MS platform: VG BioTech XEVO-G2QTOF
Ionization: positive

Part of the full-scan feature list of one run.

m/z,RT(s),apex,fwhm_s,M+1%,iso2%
413.223,232,6.8e2,2,-,-
175.148,232,5.5e2,3,-,-
209.154,232,8.8e2,1,-,-
135.116,232,8.3e2,3,-,-
491.178,232,5.8e2,1,-,-
1018.489,232,1.3e3,1,-,-
365.134,232,1.7e3,3,29,-
371.205,232,6.9e2,2,-,-
592.283,232,5.6e2,1,-,-
453.259,232,8.0e2,2,-,-
490.171,232,1.9e3,2,-,-
607.278,233,1.8e3,2,-,-
1019.470,233,1.3e3,2,-,-
594.284,233,1.0e3,1,-,-
158.960,233,8.9e2,3,-,-
185.081,233,6.2e2,1,-,-
191.142,233,6.2e2,2,-,-
189.128,233,6.9e2,1,-,-
339.105,233,5.5e2,1,-,-
387.201,233,7.7e2,2,-,-
640.275,233,7.5e2,2,-,-
227.163,233,5.6e2,2,-,-
175.075,233,6.9e2,2,-,-
139.076,233,6.9e2,2,-,-
189.126,233,5.6e2,1,-,-
301.177,233,5.7e2,2,-,-
1235.445,234,8.4e2,2,69,-
295.101,234,5.8e2,1,-,-
1234.425,234,1.1e3,2,49,53
1234.446,234,1.2e3,2,-,-
471.125,234,7.4e2,3,-,-
365.136,234,6.4e2,1,-,-
949.261,234,7.1e2,3,-,-
1221.311,235,1.2e3,2,-,-
182.081,235,8.5e2,2,-,-
594.276,235,5.6e2,1,-,-
590.275,236,9.0e2,3,-,-
301.034,236,1.7e3,4,-,-
610.292,236,1.1e3,3,-,-
622.268,236,6.9e2,4,-,-
363.142,237,1.5e3,3,-,-
626.297,237,1.2e3,4,-,-
594.280,237,8.4e2,3,-,-
163.133,237,1.2e3,3,-,-
370.244,237,1.3e3,3,23,-
219.176,237,6.6e2,1,-,-
237.184,238,1.6e3,3,13,-
193.157,238,5.5e2,2,-,-
477.192,238,6.5e2,2,-,-
576.265,238,9.3e2,3,-,-
606.274,238,1.3e3,3,-,-
599.216,238,9.7e2,2,35,-
523.219,238,5.5e2,1,-,-
255.195,238,1.2e3,2,21,-
185.080,238,9.2e2,4,-,-
158.960,238,6.0e2,2,-,-
425.305,238,2.0e3,1,-,-
576.272,238,8.2e2,1,-,-
549.255,238,6.6e2,3,-,-
201.165,238,6.5e2,2,-,-
522.212,238,1.5e3,2,-,-
201.161,238,7.7e2,1,-,-
311.237,238,5.6e2,2,-,-
225.144,238,5.5e2,1,-,-
785.426,238,9.6e2,2,-,-
605.364,238,9.4e2,3,-,-
407.293,239,1.3e3,2,29,-
139.075,239,7.8e2,4,-,-
625.285,239,6.6e2,2,-,-
504.198,239,6.3e2,2,-,-
426.309,239,5.4e2,2,-,-
173.132,239,6.7e2,2,-,-
401.158,239,5.7e2,1,-,-
443.314,239,8.3e2,3,-,-
371.207,239,8.3e2,2,-,-
590.277,239,9.3e2,2,29,-
533.262,239,6.5e2,3,-,-
625.295,239,5.7e2,1,-,-
329.247,239,1.0e3,3,-,-
227.164,240,1.4e3,4,-,-
344.149,240,1.4e3,3,33,-
167.069,240,7.0e2,3,-,-
476.225,240,1.7e3,2,-,-
182.081,240,9.7e2,3,-,-
476.234,240,1.2e3,2,-,-
477.231,240,6.2e2,1,-,-
193.159,240,6.7e2,5,-,-
453.262,240,6.0e2,3,-,-
169.086,240,1.1e3,4,13,-
321.145,240,6.6e2,1,-,-
206.081,240,1.1e3,3,-,-
453.256,240,5.8e2,1,-,-
371.205,241,6.5e2,1,-,-
173.130,241,6.0e2,1,-,-
401.159,241,6.7e2,2,-,-
688.256,241,6.2e2,3,-,-
249.113,241,1.7e3,2,-,-
579.208,242,9.9e2,3,-,-
435.166,242,6.6e2,1,-,-
387.199,242,6.3e2,3,-,-
597.219,242,5.4e2,3,-,-
590.270,242,6.4e2,1,-,-
423.287,242,5.9e2,1,-,-
227.161,242,7.9e2,1,-,-
592.285,242,8.3e2,1,-,-
752.339,242,7.8e2,0,-,-
201.165,242,8.0e2,2,-,-
626.298,243,1.0e3,2,42,-
207.138,243,1.3e3,10,-,-
590.280,243,6.9e2,3,-,-
219.175,243,1.2e3,2,-,-
752.332,243,1.7e3,3,55,-
213.148,243,5.8e2,2,-,-
339.107,243,1.4e3,5,-,-
848.290,243,5.6e2,1,-,-
201.162,243,1.0e3,2,-,-
612.158,243,6.2e2,1,-,-
609.291,244,1.0e3,3,-,-
610.300,244,8.2e2,3,-,-
333.153,244,6.0e2,2,-,-
480.202,244,7.0e2,1,-,-
754.334,244,6.2e2,1,-,-
611.173,244,1.1e3,1,-,-
351.108,244,1.2e3,2,-,-
137.096,244,7.5e2,2,-,-
592.296,244,7.3e2,1,-,-
158.961,244,9.5e2,10,-,-
311.240,244,8.0e2,1,-,-
755.352,244,7.2e2,1,-,-
467.231,245,9.2e2,1,-,-
611.155,245,1.3e3,1,-,-
591.390,245,1.3e3,2,-,-
466.106,245,7.6e2,2,-,-
411.324,245,1.2e3,2,27,-
753.445,245,7.9e2,1,-,-
413.341,245,8.8e2,3,-,-
606.276,245,6.6e2,1,-,-
915.503,245,6.3e2,1,-,-
933.252,245,6.0e2,1,-,-
158.959,245,6.0e2,1,-,-
325.112,245,5.8e2,3,-,-
372.209,245,1.1e3,1,-,-
573.381,245,1.0e3,3,36,-
329.248,245,9.9e2,3,-,-
327.234,245,5.6e2,1,-,-
491.301,245,8.9e2,2,-,-
377.321,245,8.6e2,2,-,-
147.117,245,6.2e2,2,-,-
395.330,245,1.0e3,2,-,-
591.382,245,8.6e2,2,-,-
434.272,245,7.6e2,2,-,-
783.409,245,7.0e2,3,-,-
427.174,245,6.0e2,3,-,-
253.143,245,9.7e2,3,15,-
304.052,245,7.4e2,3,-,-
442.304,245,5.7e2,3,-,-
783.426,246,6.9e2,2,-,-
756.354,246,6.9e2,2,-,-
491.298,246,6.4e2,2,-,-
915.489,246,5.5e2,1,-,-
423.288,246,1.2e3,3,-,-
555.372,246,7.1e2,1,-,-
477.201,246,6.0e2,1,-,-
327.231,246,8.6e2,2,-,-
227.164,246,1.9e3,4,-,-
301.180,246,1.1e3,3,21,-
621.355,246,6.9e2,2,60,-
429.335,246,6.4e2,3,-,-
441.300,246,1.9e3,3,-,-
753.329,246,1.5e3,3,-,-
945.458,246,7.0e2,2,-,-
642.295,246,5.8e2,2,-,-
603.354,246,1.7e3,3,46,-
621.372,246,1.0e3,1,-,-
405.276,246,8.7e2,3,-,-
754.357,246,7.7e2,1,-,-
459.314,246,6.6e2,2,-,-
345.242,246,5.6e2,2,-,-
597.172,246,1.7e3,3,-,-
423.282,246,7.5e2,1,-,-
301.178,246,8.8e2,4,-,-
173.133,246,9.8e2,2,-,-
235.134,247,6.1e2,4,-,-
592.307,247,5.9e2,1,-,-
327.237,247,5.7e2,2,-,-
522.211,247,5.7e2,1,-,-
434.277,247,5.5e2,1,-,-
621.363,247,1.2e3,1,39,-
755.344,247,9.6e2,3,-,-
945.472,247,8.4e2,2,-,-
372.206,247,7.5e2,1,-,-
372.213,247,6.9e2,1,-,-
934.246,247,6.5e2,2,-,-
753.340,247,7.1e2,1,-,-
182.190,247,9.9e2,5,13,-
211.132,247,5.4e2,4,-,-
225.148,247,9.1e2,3,-,-
714.278,247,8.1e2,3,-,-
753.313,248,7.7e2,1,-,-
611.156,248,1.0e3,1,-,-
